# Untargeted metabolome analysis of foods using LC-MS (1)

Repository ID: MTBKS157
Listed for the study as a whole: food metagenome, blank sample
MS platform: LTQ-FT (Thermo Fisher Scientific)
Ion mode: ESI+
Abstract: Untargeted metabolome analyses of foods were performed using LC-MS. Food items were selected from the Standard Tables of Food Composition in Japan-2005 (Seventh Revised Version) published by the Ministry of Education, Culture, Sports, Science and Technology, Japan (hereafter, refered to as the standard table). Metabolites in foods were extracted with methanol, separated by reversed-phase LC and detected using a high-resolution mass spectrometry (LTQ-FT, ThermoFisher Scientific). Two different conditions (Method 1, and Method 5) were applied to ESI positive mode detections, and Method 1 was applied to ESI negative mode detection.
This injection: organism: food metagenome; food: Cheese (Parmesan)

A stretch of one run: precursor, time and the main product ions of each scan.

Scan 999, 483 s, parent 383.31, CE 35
{124.9969, 6%}|{137.1372, 32%}|{139.1223, 12%}|{155.0717, 71%}
{164.9243, 13%}|{208.9138, 13%}|{211.0413, 43%}|{239.1653, 100%}
{293.9932, 6%}|{342.1364, 49%}|{365.1100, 44%}|{365.7618, 9%}
{368.2610, 8%}

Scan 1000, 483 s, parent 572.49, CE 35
{272.2191, 29%}|{379.9890, 9%}|{439.3619, 12%}|{494.4179, 24%}
{515.7339, 40%}|{527.5853, 100%}|{530.7485, 17%}|{536.6145, 33%}

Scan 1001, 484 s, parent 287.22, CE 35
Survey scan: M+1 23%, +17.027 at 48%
{83.0848, 11%}|{116.1507, 13%}|{122.9940, 10%}|{161.0804, 9%}
{188.9606, 12%}|{189.9895, 10%}|{196.8859, 11%}|{198.9007, 68%}
{223.1946, 10%}|{225.1234, 53%}|{239.1388, 12%}|{241.0125, 25%}
{246.0546, 27%}|{252.2151, 22%}|{269.2768, 100%}|{270.0090, 11%}

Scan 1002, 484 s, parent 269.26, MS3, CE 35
{154.0917, 3%}|{212.1283, 48%}|{213.1203, 100%}|{253.2150, 6%}

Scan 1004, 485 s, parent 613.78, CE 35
{414.1148, 25%}|{566.6228, 100%}|{572.7764, 25%}|{583.2894, 77%}
{606.9414, 25%}

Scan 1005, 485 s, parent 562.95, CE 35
{313.1745, 38%}|{438.1033, 61%}|{490.2800, 100%}|{491.8456, 67%}
{500.2830, 33%}|{519.9678, 36%}|{524.8870, 36%}|{545.5806, 29%}

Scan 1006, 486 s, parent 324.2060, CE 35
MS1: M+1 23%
{268.2002, 29%}|{269.2703, 100%}

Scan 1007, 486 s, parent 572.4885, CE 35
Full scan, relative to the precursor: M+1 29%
{327.3982, 13%}|{459.1709, 14%}|{463.2661, 100%}|{487.7106, 5%}
{513.9566, 39%}|{517.7692, 9%}|{563.2123, 23%}

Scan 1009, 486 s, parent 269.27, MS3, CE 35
{212.1007, 39%}|{213.1293, 100%}|{252.9012, 5%}

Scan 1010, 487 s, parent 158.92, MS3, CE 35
{96.8721, 100%}|{114.8128, 41%}|{116.8988, 4%}|{117.6997, 4%}
{130.9907, 8%}

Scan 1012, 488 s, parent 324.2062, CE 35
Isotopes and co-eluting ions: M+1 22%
{212.1010, 3%}|{268.2210, 100%}

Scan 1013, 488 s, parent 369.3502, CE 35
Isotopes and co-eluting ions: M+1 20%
{123.0003, 25%}|{135.1425, 49%}|{147.1225, 56%}|{161.0863, 98%}
{163.1469, 24%}|{164.9799, 40%}|{189.0955, 41%}|{203.0754, 63%}
{215.1892, 54%}|{229.2551, 55%}|{233.2866, 72%}|{243.2529, 80%}
{257.2590, 99%}|{259.1590, 100%}|{271.3068, 50%}|{273.2822, 88%}
{285.1469, 38%}|{313.1790, 38%}|{327.0963, 66%}|{328.3291, 51%}
{341.1545, 24%}|{349.0642, 40%}

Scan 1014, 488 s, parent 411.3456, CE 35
{122.8586, 16%}|{127.1324, 20%}|{155.1580, 11%}|{182.9541, 100%}
{210.8626, 53%}|{239.2367, 55%}|{266.7742, 16%}|{278.2250, 14%}
{288.2095, 28%}|{297.1517, 25%}|{298.1498, 20%}|{312.0918, 13%}
{364.7002, 59%}|{369.2636, 40%}|{370.3016, 33%}|{374.8492, 56%}
{393.7118, 52%}

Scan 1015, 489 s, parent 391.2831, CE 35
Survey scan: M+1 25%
{120.9542, 10%}|{149.0275, 95%}|{150.0247, 100%}|{166.0365, 7%}
{166.9221, 15%}|{168.0051, 73%}|{257.0049, 12%}|{261.1133, 11%}
{279.1128, 47%}|{280.0081, 85%}|{318.0666, 16%}|{320.2154, 10%}
{333.0184, 4%}|{345.9629, 8%}|{348.9991, 7%}|{350.7856, 6%}
{355.0570, 5%}|{361.9593, 20%}|{374.1289, 62%}|{374.9316, 9%}
{384.9823, 4%}

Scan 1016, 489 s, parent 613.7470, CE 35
{315.2024, 100%}|{522.6218, 22%}|{586.3472, 78%}|{588.2982, 74%}

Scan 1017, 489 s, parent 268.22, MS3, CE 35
{212.0600, 100%}|{252.2136, 9%}

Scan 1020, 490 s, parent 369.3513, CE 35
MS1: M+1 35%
{133.0474, 20%}|{135.1454, 42%}|{147.0551, 25%}|{160.9250, 27%}
{162.9657, 22%}|{165.0429, 14%}|{189.2090, 67%}|{193.1192, 17%}
{203.2592, 46%}|{205.2569, 32%}|{215.2607, 25%}|{217.2043, 78%}
{219.2213, 43%}|{233.2487, 79%}|{243.1823, 100%}|{257.2691, 62%}
{259.2224, 55%}|{271.2068, 15%}|{273.2030, 31%}|{287.1257, 60%}
{327.2155, 43%}|{328.1621, 18%}

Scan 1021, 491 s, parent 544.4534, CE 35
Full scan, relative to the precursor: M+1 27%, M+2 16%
{299.2700, 61%}|{310.9440, 3%}|{317.6585, 11%}|{327.2762, 27%}
{355.3124, 34%}|{383.3054, 11%}|{411.4567, 42%}|{439.4764, 100%}
{454.7338, 4%}|{465.3281, 7%}|{481.0661, 13%}|{487.7214, 5%}
{526.1902, 17%}|{527.2056, 17%}

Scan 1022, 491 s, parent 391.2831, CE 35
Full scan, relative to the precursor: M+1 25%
{148.9713, 100%}|{149.8663, 20%}|{166.8324, 75%}|{168.0056, 6%}
{260.0004, 5%}|{261.8362, 16%}|{279.0762, 31%}|{280.0313, 53%}
{329.0406, 4%}|{361.2950, 11%}|{382.2325, 44%}

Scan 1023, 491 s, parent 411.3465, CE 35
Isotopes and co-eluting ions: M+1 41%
{122.9829, 9%}|{124.9069, 42%}|{224.0049, 18%}|{239.1922, 100%}
{272.1249, 18%}|{288.9384, 19%}|{304.9362, 15%}|{321.2582, 39%}
{341.0108, 11%}|{365.4085, 20%}|{366.1671, 32%}|{370.2307, 12%}
{383.2237, 15%}|{393.2887, 62%}

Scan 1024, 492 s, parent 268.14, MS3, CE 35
{212.0526, 100%}|{252.0401, 9%}

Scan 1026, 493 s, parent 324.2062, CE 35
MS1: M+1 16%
{268.1548, 100%}

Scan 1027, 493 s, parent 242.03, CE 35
{200.9094, 100%}|{212.0993, 4%}|{223.9115, 4%}|{231.1237, 8%}

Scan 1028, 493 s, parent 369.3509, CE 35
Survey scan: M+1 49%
{135.0225, 48%}|{147.0987, 19%}|{149.0470, 25%}|{161.1907, 41%}
{165.0469, 19%}|{175.1616, 51%}|{177.0898, 18%}|{201.1842, 22%}
{203.2521, 37%}|{215.0238, 20%}|{217.2188, 15%}|{229.2499, 43%}
{233.1765, 59%}|{243.2645, 100%}|{245.0921, 29%}|{247.1998, 29%}
{257.3171, 66%}|{259.2948, 83%}|{273.2961, 81%}|{285.3246, 16%}
{327.1602, 60%}|{327.9459, 30%}

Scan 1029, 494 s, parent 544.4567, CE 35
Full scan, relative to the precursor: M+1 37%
{271.3108, 61%}|{299.1421, 48%}|{327.3581, 40%}|{355.3102, 40%}
{383.3093, 85%}|{411.4463, 81%}|{427.2545, 9%}|{433.3220, 5%}
{439.3857, 100%}|{439.9884, 51%}|{455.8833, 5%}|{457.2761, 17%}
{485.9987, 8%}|{497.9926, 11%}|{503.7466, 6%}|{508.3966, 24%}
{514.8182, 9%}|{516.4839, 34%}

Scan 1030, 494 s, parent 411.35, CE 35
{126.9561, 17%}|{149.1526, 5%}|{150.9929, 5%}|{155.1478, 24%}
{167.1346, 15%}|{183.0382, 7%}|{193.0974, 13%}|{211.1660, 29%}
{233.1743, 9%}|{239.0230, 16%}|{266.3244, 15%}|{369.1504, 5%}
{370.3679, 100%}|{379.0783, 16%}|{387.9570, 20%}|{392.9694, 7%}
{394.1511, 16%}|{406.9281, 6%}

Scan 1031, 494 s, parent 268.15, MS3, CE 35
{212.1711, 100%}|{252.2095, 7%}

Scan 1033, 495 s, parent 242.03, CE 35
{200.8214, 100%}|{225.0946, 3%}|{231.2854, 7%}

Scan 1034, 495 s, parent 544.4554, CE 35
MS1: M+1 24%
{271.2529, 63%}|{299.1799, 93%}|{327.2119, 53%}|{355.3293, 71%}
{383.3527, 59%}|{411.3892, 53%}|{439.4509, 100%}|{451.8156, 9%}
{482.4123, 26%}|{484.9210, 7%}|{496.7850, 10%}|{498.2014, 11%}
{499.0383, 7%}|{503.6942, 13%}|{507.6878, 4%}|{519.1796, 8%}
{525.9346, 65%}|{526.8238, 25%}

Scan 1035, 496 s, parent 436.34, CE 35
{391.0703, 100%}|{391.8029, 6%}|{394.9582, 7%}

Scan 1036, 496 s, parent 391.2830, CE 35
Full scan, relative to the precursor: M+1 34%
{148.9727, 77%}|{167.1321, 49%}|{234.9716, 23%}|{262.0989, 44%}
{278.9971, 44%}|{280.1144, 100%}|{302.0949, 53%}|{345.0784, 34%}

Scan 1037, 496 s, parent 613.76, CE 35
{261.1394, 23%}|{325.3052, 50%}|{359.6561, 21%}|{411.3959, 8%}
{433.2952, 77%}|{511.6187, 11%}|{553.7836, 12%}|{595.2075, 100%}
{595.9893, 23%}|{596.6309, 23%}|{613.7516, 16%}

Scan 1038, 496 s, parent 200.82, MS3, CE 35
{155.0963, 100%}|{172.8573, 8%}|{186.0565, 34%}

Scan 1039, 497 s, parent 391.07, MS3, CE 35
{148.8552, 100%}|{167.0871, 5%}|{207.2275, 7%}|{278.8185, 27%}

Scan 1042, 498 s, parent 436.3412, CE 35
{391.0830, 100%}|{394.9952, 6%}

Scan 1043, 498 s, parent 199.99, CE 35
{101.0580, 3%}|{157.1628, 4%}|{158.8449, 100%}|{182.0860, 19%}
{194.1862, 15%}

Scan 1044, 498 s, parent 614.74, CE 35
{269.0060, 58%}|{358.0758, 100%}|{468.8918, 62%}|{485.2463, 19%}
{523.9627, 44%}|{542.5148, 25%}|{597.8846, 93%}

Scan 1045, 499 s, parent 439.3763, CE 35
{155.0340, 100%}|{165.0194, 14%}|{183.1185, 56%}|{211.0963, 45%}
{239.2363, 64%}|{285.2646, 44%}|{394.7368, 77%}|{397.7403, 83%}
{421.9600, 55%}

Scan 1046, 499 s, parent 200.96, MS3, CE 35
{154.8751, 100%}|{185.8116, 31%}

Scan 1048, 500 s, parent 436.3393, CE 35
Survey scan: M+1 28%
{278.8347, 4%}|{391.1197, 100%}|{394.8433, 4%}

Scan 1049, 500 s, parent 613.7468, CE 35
{241.3730, 100%}|{406.3249, 17%}

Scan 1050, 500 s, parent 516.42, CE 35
{243.1830, 50%}|{271.2729, 58%}|{299.1624, 85%}|{355.3712, 14%}
{376.0442, 18%}|{391.0082, 21%}|{411.4278, 100%}|{439.8679, 22%}
{471.2905, 30%}|{474.9943, 15%}|{481.0098, 19%}|{498.2610, 21%}

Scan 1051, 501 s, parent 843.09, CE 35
{336.8799, 100%}|{485.5036, 96%}

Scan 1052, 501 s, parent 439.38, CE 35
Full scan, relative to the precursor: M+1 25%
{182.8998, 50%}|{377.2199, 100%}|{398.3425, 20%}

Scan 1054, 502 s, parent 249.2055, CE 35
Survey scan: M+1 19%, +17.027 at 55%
{100.8688, 5%}|{158.8324, 6%}|{172.9622, 100%}|{174.8671, 6%}
{220.9205, 5%}|{231.0489, 15%}|{243.3010, 7%}|{244.2717, 4%}

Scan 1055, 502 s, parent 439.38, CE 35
{127.0161, 30%}|{155.1255, 12%}|{183.0885, 73%}|{211.2343, 100%}
{333.2139, 32%}|{350.8694, 16%}|{367.1493, 23%}|{379.2076, 24%}
{390.9311, 23%}|{394.2995, 18%}|{398.0430, 28%}|{403.2110, 47%}
{404.6622, 19%}|{408.9703, 70%}|{409.7238, 75%}|{420.9343, 76%}
{422.2175, 29%}

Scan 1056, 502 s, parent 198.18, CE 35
{66.9904, 7%}|{68.9682, 16%}|{78.8808, 6%}|{80.9587, 16%}
{82.9812, 41%}|{84.9688, 12%}|{94.9748, 18%}|{97.0808, 51%}
{99.9591, 17%}|{107.0490, 27%}|{120.8625, 28%}|{125.1161, 21%}
{128.0840, 24%}|{152.1328, 7%}|{154.1867, 8%}|{156.9721, 40%}
{174.7890, 6%}|{179.9906, 90%}|{180.8930, 18%}|{183.1042, 7%}
{189.2286, 10%}|{192.0063, 100%}

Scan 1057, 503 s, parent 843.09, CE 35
{427.9938, 80%}|{494.6750, 75%}|{683.9300, 100%}

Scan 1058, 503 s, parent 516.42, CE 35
{243.2782, 31%}|{271.0184, 50%}|{281.2932, 24%}|{299.3049, 83%}
{327.1985, 22%}|{355.1228, 38%}|{383.3913, 57%}|{411.3928, 100%}
{446.7440, 22%}|{474.8161, 13%}|{477.4759, 14%}|{485.8339, 5%}
{498.7401, 25%}|{500.7628, 7%}|{502.4920, 4%}

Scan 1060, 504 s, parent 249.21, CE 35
{116.9634, 11%}|{173.0131, 100%}|{175.0317, 8%}|{193.2294, 8%}
{230.9290, 8%}

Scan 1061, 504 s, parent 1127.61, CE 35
{370.1557, 59%}|{532.8951, 75%}|{827.6729, 80%}|{1109.3671, 100%}

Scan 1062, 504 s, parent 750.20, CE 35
{540.3459, 100%}|{599.8803, 78%}|{615.9078, 47%}

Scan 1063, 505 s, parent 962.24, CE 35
{271.9388, 57%}|{681.0216, 71%}|{944.0740, 100%}

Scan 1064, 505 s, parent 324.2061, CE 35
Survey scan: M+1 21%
{268.1945, 31%}|{269.2509, 100%}

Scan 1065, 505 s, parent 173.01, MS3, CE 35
{58.9567, 100%}|{100.8256, 43%}|{114.8083, 44%}|{116.9804, 96%}

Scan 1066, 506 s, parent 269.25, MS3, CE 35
{212.0951, 50%}|{213.1618, 100%}

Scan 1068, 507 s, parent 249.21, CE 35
{116.8638, 20%}|{132.9538, 3%}|{158.8851, 11%}|{172.9516, 100%}
{203.0194, 9%}|{208.0915, 6%}|{231.0164, 18%}|{231.9895, 15%}
{244.0889, 3%}

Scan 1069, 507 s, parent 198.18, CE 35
{67.0638, 8%}|{68.9617, 36%}|{80.9527, 26%}|{82.9922, 48%}
{92.9317, 40%}|{94.9642, 19%}|{100.0494, 17%}|{106.9720, 29%}
{108.9994, 6%}|{110.9983, 31%}|{113.9680, 13%}|{121.0101, 43%}
{128.0272, 32%}|{140.8316, 10%}|{142.1325, 21%}|{152.1740, 9%}
{153.9439, 4%}|{156.9134, 48%}|{162.9320, 4%}|{180.1388, 70%}
{180.9941, 14%}|{191.8771, 100%}

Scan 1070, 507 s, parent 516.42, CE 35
{243.1393, 11%}|{271.3047, 21%}|{299.2121, 5%}|{327.2234, 14%}
{411.4546, 100%}|{475.1754, 7%}|{497.8472, 3%}|{507.2995, 5%}

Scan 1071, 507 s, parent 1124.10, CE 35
{378.9309, 39%}|{540.9417, 100%}|{1106.7665, 46%}
